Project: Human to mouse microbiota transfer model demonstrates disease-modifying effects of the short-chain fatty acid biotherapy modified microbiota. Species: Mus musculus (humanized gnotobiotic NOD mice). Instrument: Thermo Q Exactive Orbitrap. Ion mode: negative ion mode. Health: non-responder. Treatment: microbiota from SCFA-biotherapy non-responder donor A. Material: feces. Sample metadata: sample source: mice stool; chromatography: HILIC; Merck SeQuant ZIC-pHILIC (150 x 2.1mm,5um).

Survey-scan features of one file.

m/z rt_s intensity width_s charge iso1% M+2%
244.0821 883 1.0e6 22 - - -
243.0619 883 9.4e5 25 - - -
271.1290 883 7.2e5 13 - - -
425.1672 883 5.8e5 33 1 29 -
153.0169 883 3.3e5 53 - - -
200.0562 883 2.1e6 39 - - -
90.9712 883 1.1e6 91 - - -
299.0406 883 1.0e6 19 - - -
416.1834 883 2.9e5 10 - - -
187.1085 884 1.0e6 15 1 13 -
222.9914 884 8.8e5 18 - - -
132.0664 884 5.7e5 14 - - -
173.0565 884 5.3e5 15 - - -
315.1310 884 4.4e5 32 - - -
228.0510 884 4.1e5 70 - - -
356.0982 884 3.0e5 55 - - -
227.1035 885 1.8e6 102 - - -
161.0560 886 4.2e5 19 - - -
279.0175 886 4.0e5 25 - - -
222.0439 887 1.2e6 43 - - -
244.0453 887 6.3e5 28 - - -
408.1503 887 5.6e5 35 - - -
321.0712 887 5.3e5 14 - - -
259.0819 888 7.1e5 22 - - -
92.0473 888 4.1e5 15 - - -
271.0574 888 3.9e5 12 - - -
88.0402 889 1.9e6 11 - - -
137.0242 889 2.9e5 27 - - -
335.1456 890 1.6e6 19 - - -
199.0609 890 1.3e6 33 - - -
231.0981 890 6.3e5 17 - - -
312.1199 890 4.5e5 15 - - -
272.1243 890 4.1e5 25 - - -
325.0346 890 3.9e5 17 - - -
317.0869 890 3.6e5 33 - - -
290.0700 891 1.1e6 17 - - -
181.0139 891 8.5e5 22 - - -
330.0983 891 3.7e5 15 - - -
344.0970 891 3.1e5 89 - - -
329.1089 891 3.1e5 13 - - -
102.0558 892 1.5e6 16 - - -
270.1093 892 6.1e5 20 - - -
257.1251 892 5.2e5 20 - - -
348.0906 892 4.6e5 20 - - -
300.0848 892 4.3e5 26 - - -
300.0477 892 3.6e5 16 - - -
208.0205 892 3.5e5 28 - - -
152.0594 893 2.4e6 15 - - -
232.0457 893 1.4e6 15 - - -
301.0539 893 1.1e6 22 1 13 -
303.0712 893 1.0e6 71 - - -
234.0616 893 1.0e6 45 - - -
246.0610 893 8.8e5 70 - - -
280.0921 893 7.8e5 20 - - -
269.0885 893 7.6e5 30 - - -
185.0565 893 7.2e5 19 - - -
202.0031 893 6.9e5 16 - - -
326.1089 893 6.7e5 29 - - -
276.0721 893 6.6e5 26 - - -
280.0490 893 4.9e5 22 - - -
186.0264 893 4.4e5 19 - - -
307.0507 893 3.3e5 15 - - -
297.0822 893 2.7e5 27 - - -
87.0083 893 2.7e5 8 - - -
273.0612 893 1.9e6 68 - - -
150.0228 893 1.3e6 19 - - -
315.0824 893 6.5e5 12 - - -
184.0014 893 5.6e5 15 - - -
153.0553 893 4.7e5 18 - - -
147.0430 893 3.5e5 21 - - -
301.0783 894 7.8e5 60 - - -
297.1452 894 7.0e5 14 - - -
146.0553 894 5.4e5 16 - - -
346.1131 894 3.6e5 21 - - -
300.1560 894 2.7e5 15 - - -
219.0507 895 8.9e5 37 - - -
224.0672 895 6.9e5 15 - - -
146.0577 895 6.1e5 17 - - -
204.0875 895 3.8e5 22 - - -
329.1344 895 3.2e5 16 - - -
94.0295 895 3.0e5 11 - - -
447.1723 895 3.0e5 19 - - -
306.0492 896 2.6e6 15 - - -
304.1026 896 1.5e6 27 1 16 -
146.0646 896 1.2e6 4 - - -
146.0299 896 5.5e5 7 - - -
241.0020 896 5.0e5 17 - - -
240.0182 896 4.2e5 16 - - -
187.0361 896 3.4e5 20 - - -
310.0564 896 2.7e5 15 - - -
131.0347 899 2.4e6 38 1 9 -
389.1677 899 6.9e5 34 - - -
451.1932 899 4.1e5 52 - - -
290.0874 900 1.1e6 20 - - -
306.1191 900 9.4e5 27 - - -
202.1193 900 4.5e5 14 - - -
430.1933 900 3.7e5 26 - - -
430.2292 900 3.4e5 30 - - -
334.1255 900 3.3e5 25 - - -
229.0350 901 1.6e6 23 - - -
280.1052 901 9.1e5 16 - - -
290.0454 901 6.6e5 26 - - -
187.0608 901 5.6e5 26 - - -
359.0618 901 5.5e5 21 - - -
355.1500 901 5.3e5 16 - - -
127.0510 901 4.8e5 13 - - -
391.1714 901 3.1e5 22 - - -
188.0671 901 2.8e5 13 - - -
271.1411 902 1.7e6 21 1 11 -
199.0246 902 1.4e6 44 - - -
327.0928 902 1.0e6 21 1 17 -
242.0556 902 1.0e6 22 - - -
152.0724 902 8.9e5 14 - - -
173.0927 902 6.2e5 15 - - -
144.0776 902 5.0e5 13 - - -
266.0882 903 1.6e6 16 - - -
317.1473 903 4.4e5 17 - - -
87.0085 903 3.5e5 32 - - -
464.2138 903 3.4e5 19 - - -
143.0347 903 1.1e6 56 - - -
262.0928 903 7.8e5 23 - - -
325.1248 903 2.8e5 11 - - -
89.0242 904 2.2e6 32 - - -
142.0507 904 1.3e6 34 - - -
119.0347 904 1.2e6 52 - - -
269.0662 904 1.0e6 44 - - -
218.0387 904 7.3e5 20 1 20 -
167.0435 904 6.6e5 15 - - -
240.0764 904 5.2e5 18 - - -
433.1818 904 4.9e5 27 - - -
414.1984 904 2.9e5 56 - - -
236.0772 905 1.2e6 23 - - -
196.0612 905 1.1e6 21 - - -
205.0714 905 1.0e6 49 - - -
277.1043 905 5.6e5 21 - - -
531.2768 905 3.5e5 15 - - -
291.1195 905 3.3e5 17 - - -
155.0348 905 3.1e5 80 - - -
175.0245 906 1.4e6 22 - - -
286.1057 906 6.9e5 22 - - -
359.1191 906 5.1e5 13 - - -
113.0242 907 2.0e6 65 - - -
260.1247 907 1.8e6 14 1 11 -
215.0670 907 7.9e5 17 - - -
126.0559 907 5.8e5 18 - - -
480.1814 907 3.2e5 22 - - -
101.0242 908 1.6e6 67 - - -
233.0774 908 1.4e6 17 - - -
405.1145 908 1.1e6 21 1 18 -
491.2656 908 5.9e5 78 - - -
243.0983 908 4.0e5 23 - - -
314.0867 908 4.0e5 22 - - -
235.0821 908 3.1e5 34 - - -
371.1570 909 3.5e5 25 - - -
423.0594 909 3.4e5 18 - - -
318.1613 909 3.0e5 12 - - -
90.9711 910 1.2e6 26 - - -
149.0452 910 4.7e5 64 - - -
378.1034 910 4.4e5 18 - - -
373.1613 910 4.4e5 16 - - -
423.1184 910 3.1e5 18 - - -
258.0609 910 2.7e5 30 - - -
247.0932 911 8.3e5 26 - - -
332.1458 911 8.2e5 30 - - -
356.0843 911 6.1e5 14 - - -
357.1420 911 6.0e5 18 - - -
274.0555 911 5.2e5 17 - - -
572.2566 911 2.8e5 7 - - -
340.1112 912 2.1e6 16 - - -
245.0664 912 1.1e6 23 - - -
637.2678 912 9.0e5 12 1 31 -
310.0684 912 7.1e5 16 - - -
318.0905 913 4.9e5 16 - - -
207.0507 913 4.8e5 38 - - -
114.0195 913 3.7e5 22 - - -
375.1711 913 3.6e5 14 - - -
239.0665 913 3.3e5 16 - - -
312.0937 913 3.1e5 18 - - -
132.0185 913 2.9e5 4 - - -
131.0825 913 2.7e5 17 - - -
311.1240 913 2.7e5 16 - - -
211.0012 913 7.4e5 20 - - -
459.1718 913 3.1e5 52 - - -
154.0119 914 2.0e6 16 - - -
451.1666 914 9.0e5 13 1 28 -
190.0719 914 6.1e5 16 - - -
291.0178 914 5.0e5 21 - - -
416.1864 914 3.9e5 15 - - -
253.0928 914 3.9e5 18 - - -
398.1923 914 2.9e5 30 - - -
374.1679 915 1.8e6 15 - - -
187.9874 915 4.1e5 12 - - -
329.1097 915 3.7e5 16 - - -
157.0140 915 3.2e5 25 - - -
137.0404 916 2.8e6 15 - - -
115.0034 916 9.7e5 19 - - -
171.0062 916 9.4e5 15 - - -
189.0403 916 6.5e5 25 - - -
413.1074 916 5.7e5 20 - - -
243.0177 916 5.4e5 60 - - -
